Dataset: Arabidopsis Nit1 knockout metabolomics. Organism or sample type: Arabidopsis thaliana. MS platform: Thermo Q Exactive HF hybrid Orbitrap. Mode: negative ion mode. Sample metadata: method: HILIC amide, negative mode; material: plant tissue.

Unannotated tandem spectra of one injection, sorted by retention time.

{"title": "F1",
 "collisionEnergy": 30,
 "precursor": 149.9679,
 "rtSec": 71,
 "mass_to_charge": [68.997, 95.933, 96.941, 96.992, 149.968],
 "rel_int": [19, 5, 100, 17, 40]}

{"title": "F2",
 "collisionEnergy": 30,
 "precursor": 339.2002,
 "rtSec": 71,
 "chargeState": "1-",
 "mass_to_charge": [183.011, 339.200],
 "rel_int": [5, 100]}

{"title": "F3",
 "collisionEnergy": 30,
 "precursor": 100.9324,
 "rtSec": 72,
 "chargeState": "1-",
 "mass_to_charge": [52.007, 57.950, 67.080, 73.028, 74.089, 100.932],
 "rel_int": [1, 1, 1, 2, 1, 100]}

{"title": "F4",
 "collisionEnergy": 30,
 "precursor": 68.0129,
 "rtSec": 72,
 "mass_to_charge": [50.002, 65.997, 68.013],
 "rel_int": [70, 2, 100]}

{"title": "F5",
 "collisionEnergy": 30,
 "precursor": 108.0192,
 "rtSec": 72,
 "mass_to_charge": [65.997, 108.019],
 "rel_int": [100, 13]}

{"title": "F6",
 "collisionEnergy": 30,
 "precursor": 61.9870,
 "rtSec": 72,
 "mass_to_charge": [61.987],
 "rel_int": [100]}

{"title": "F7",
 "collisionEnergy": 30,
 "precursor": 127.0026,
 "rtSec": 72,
 "mass_to_charge": [126.882, 126.904, 126.927, 126.932],
 "rel_int": [1, 100, 1, 1]}

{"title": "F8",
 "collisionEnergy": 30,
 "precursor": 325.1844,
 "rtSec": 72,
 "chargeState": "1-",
 "mass_to_charge": [183.011, 325.184],
 "rel_int": [5, 100]}

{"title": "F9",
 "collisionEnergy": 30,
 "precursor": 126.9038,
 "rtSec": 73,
 "mass_to_charge": [126.881, 126.904, 126.926],
 "rel_int": [1, 100, 1]}

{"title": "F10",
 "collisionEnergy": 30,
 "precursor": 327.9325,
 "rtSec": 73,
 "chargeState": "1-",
 "mass_to_charge": [126.904, 126.926],
 "rel_int": [100, 1]}

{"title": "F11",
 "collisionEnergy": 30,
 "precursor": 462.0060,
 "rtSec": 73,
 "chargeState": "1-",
 "mass_to_charge": [126.882, 126.904],
 "rel_int": [1, 100]}

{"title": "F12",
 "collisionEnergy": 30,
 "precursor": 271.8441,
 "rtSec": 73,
 "mass_to_charge": [126.904, 126.926, 254.817, 271.844],
 "rel_int": [100, 1, 11, 11]}

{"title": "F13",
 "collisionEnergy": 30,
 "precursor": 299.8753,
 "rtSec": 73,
 "mass_to_charge": [126.904, 126.927, 254.818, 299.875],
 "rel_int": [100, 1, 7, 1]}

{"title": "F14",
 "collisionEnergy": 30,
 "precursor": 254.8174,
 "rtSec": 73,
 "mass_to_charge": [126.904, 126.926, 175.024, 254.817],
 "rel_int": [100, 1, 3, 16]}

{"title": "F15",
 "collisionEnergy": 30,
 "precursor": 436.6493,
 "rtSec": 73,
 "mass_to_charge": [126.904, 126.927, 214.045],
 "rel_int": [100, 1, 1]}

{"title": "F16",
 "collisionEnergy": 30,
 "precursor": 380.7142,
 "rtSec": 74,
 "mass_to_charge": [126.904, 380.714],
 "rel_int": [100, 20]}

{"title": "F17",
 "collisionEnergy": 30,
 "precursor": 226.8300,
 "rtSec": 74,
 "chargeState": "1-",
 "mass_to_charge": [99.925, 226.830],
 "rel_int": [31, 100]}

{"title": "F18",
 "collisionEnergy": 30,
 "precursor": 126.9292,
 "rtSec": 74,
 "mass_to_charge": [126.882, 126.904, 126.933],
 "rel_int": [1, 100, 1]}

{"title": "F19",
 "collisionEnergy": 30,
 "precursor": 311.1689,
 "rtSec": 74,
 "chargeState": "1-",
 "mass_to_charge": [183.011, 311.169],
 "rel_int": [3, 100]}

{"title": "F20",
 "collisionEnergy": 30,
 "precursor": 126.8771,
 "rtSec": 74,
 "mass_to_charge": [126.875, 126.904, 126.926],
 "rel_int": [1, 100, 1]}

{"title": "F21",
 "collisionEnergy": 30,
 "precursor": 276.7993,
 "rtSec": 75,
 "mass_to_charge": [126.904, 242.283, 276.799],
 "rel_int": [70, 1, 100]}

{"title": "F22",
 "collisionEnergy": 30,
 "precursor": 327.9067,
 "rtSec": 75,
 "mass_to_charge": [126.904],
 "rel_int": [100]}

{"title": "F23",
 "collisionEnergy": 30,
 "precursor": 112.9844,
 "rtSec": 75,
 "mass_to_charge": [68.994, 112.984],
 "rel_int": [100, 5]}

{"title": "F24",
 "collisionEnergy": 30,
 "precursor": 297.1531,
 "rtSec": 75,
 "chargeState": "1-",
 "mass_to_charge": [183.011, 297.153],
 "rel_int": [6, 100]}

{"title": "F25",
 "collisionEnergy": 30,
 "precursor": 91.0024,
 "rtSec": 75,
 "mass_to_charge": [52.624, 53.442, 67.486, 82.891],
 "rel_int": [100, 94, 82, 91]}

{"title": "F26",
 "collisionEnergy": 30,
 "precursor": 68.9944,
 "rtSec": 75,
 "mass_to_charge": [68.994],
 "rel_int": [100]}

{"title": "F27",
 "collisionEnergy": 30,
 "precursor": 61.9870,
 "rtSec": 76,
 "mass_to_charge": [61.987],
 "rel_int": [100]}

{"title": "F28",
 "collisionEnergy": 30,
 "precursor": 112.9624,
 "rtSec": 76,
 "mass_to_charge": [68.994],
 "rel_int": [100]}

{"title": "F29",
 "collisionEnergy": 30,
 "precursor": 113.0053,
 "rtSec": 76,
 "mass_to_charge": [68.994],
 "rel_int": [100]}

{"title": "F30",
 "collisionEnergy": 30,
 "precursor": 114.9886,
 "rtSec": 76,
 "mass_to_charge": [68.994, 69.998, 71.049, 114.989],
 "rel_int": [100, 3, 3, 5]}
